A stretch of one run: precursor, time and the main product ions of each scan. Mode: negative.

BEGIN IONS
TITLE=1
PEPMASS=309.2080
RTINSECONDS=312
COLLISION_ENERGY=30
154.9767 100
END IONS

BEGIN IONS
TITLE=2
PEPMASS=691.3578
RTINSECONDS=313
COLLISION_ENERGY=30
293.2148 100
607.8689 17
END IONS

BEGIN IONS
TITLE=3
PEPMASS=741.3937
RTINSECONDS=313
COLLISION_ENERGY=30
308.0531 12
741.3948 100
END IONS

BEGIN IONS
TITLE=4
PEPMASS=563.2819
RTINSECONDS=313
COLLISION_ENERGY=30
161.0244 60
164.0706 26
356.1834 9
563.2869 100
END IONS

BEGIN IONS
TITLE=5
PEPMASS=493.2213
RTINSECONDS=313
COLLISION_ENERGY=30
207.1728 8
249.1864 22
275.1645 14
281.2119 10
293.1753 100
325.2037 20
END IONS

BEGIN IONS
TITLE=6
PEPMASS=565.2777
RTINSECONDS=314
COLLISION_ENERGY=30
565.2927 100
END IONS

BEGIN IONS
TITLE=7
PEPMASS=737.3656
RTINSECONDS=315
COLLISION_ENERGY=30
275.2073 18
293.2114 100
397.1376 32
415.1448 66
END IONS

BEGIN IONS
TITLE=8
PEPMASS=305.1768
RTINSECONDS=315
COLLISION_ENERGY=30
109.0655 100
END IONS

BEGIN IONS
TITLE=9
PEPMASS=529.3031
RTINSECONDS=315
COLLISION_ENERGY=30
293.2139 100
END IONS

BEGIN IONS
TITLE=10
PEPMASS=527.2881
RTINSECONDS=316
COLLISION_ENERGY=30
215.7916 7
291.1964 100
END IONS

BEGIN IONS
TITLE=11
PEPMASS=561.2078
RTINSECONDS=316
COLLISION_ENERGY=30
161.0235 34
293.1772 44
325.2025 100
END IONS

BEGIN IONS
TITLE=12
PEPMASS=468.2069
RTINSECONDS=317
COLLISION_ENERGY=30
164.0725 54
388.2522 100
END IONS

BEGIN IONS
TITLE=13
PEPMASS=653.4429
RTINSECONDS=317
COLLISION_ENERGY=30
288.5207 100
END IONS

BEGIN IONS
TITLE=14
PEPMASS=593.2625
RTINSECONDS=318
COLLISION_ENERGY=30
121.0304 33
209.0468 19
417.0991 10
593.2659 100
END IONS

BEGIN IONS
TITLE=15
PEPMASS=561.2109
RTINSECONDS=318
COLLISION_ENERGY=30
161.0248 46
293.1748 54
325.2008 100
331.1933 26
END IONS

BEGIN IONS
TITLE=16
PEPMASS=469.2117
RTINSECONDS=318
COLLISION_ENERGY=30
164.0715 43
389.2557 100
END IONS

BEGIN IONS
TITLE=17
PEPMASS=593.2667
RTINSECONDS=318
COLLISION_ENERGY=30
121.0287 10
209.0444 7
243.0210 8
385.1006 11
593.2617 100
END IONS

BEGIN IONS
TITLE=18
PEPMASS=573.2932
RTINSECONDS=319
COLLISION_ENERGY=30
291.1960 100
525.6111 10
END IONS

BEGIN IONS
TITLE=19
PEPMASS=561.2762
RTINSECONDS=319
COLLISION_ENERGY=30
161.0236 65
279.1963 33
293.1744 54
325.2014 100
END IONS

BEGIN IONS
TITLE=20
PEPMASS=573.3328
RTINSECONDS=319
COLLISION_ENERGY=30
291.1973 100
END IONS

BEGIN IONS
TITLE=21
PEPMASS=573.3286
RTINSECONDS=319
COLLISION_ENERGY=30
291.1977 100
END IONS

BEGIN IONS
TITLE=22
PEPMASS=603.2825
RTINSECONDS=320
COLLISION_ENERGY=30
161.0242 85
307.0952 9
603.2808 100
END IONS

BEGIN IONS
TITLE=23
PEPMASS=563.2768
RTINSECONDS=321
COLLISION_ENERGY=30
161.0239 100
164.0714 22
END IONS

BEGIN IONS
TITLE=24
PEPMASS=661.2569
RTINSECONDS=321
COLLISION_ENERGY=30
130.9430 47
360.3496 19
593.2635 100
END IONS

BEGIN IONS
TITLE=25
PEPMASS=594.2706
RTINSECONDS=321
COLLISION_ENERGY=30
594.2678 100
END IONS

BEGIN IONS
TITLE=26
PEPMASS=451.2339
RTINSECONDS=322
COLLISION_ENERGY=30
264.6535 100
END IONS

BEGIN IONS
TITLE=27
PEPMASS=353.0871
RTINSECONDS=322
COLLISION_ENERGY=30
191.0563 100
END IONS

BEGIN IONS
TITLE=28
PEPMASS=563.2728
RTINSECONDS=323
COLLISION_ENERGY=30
161.0234 93
518.1541 100
END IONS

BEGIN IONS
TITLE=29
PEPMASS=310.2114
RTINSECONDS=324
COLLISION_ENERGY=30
197.1178 100
END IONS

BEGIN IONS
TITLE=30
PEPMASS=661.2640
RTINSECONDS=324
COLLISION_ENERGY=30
100.9327 35
593.2646 100
617.3027 19
END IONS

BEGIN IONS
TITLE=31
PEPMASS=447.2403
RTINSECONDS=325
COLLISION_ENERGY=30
161.0225 100
END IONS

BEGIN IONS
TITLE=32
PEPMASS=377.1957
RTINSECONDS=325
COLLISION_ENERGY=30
197.1183 100
END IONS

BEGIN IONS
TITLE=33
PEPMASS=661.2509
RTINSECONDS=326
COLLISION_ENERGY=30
100.9332 54
130.9451 39
593.2662 100
END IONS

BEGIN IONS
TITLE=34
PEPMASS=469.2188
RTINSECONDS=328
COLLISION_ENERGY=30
161.0220 100
END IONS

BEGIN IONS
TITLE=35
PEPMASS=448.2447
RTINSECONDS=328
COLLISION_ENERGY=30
133.0294 28
136.0483 18
161.0244 100
162.0272 88
179.0336 13
286.2100 31
END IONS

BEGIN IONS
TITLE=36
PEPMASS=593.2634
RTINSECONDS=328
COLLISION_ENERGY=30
164.9861 7
225.0096 11
593.2642 100
END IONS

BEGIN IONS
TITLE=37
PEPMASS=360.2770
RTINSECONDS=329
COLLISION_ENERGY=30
228.4301 100
END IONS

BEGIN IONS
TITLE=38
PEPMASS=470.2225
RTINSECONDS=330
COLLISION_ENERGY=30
390.2683 100
END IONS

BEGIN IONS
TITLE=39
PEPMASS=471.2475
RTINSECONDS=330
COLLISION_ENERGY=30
471.2400 100
END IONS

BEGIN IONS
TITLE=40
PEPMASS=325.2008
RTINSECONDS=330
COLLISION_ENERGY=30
249.1866 100
END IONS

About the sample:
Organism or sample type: Ipomoea batatas
Acquired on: Shimadzu LCMS-9030
Strain: Blesbok
Method: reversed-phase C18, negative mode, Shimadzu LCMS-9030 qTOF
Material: leaves
Extract: 80% methanol
Sample: number: 3; sample source: leaves Biological Replication
Project: Metabolomic profiles of sweet potato (Ipomoea batatas) cultivars: Insights into biochemical differences
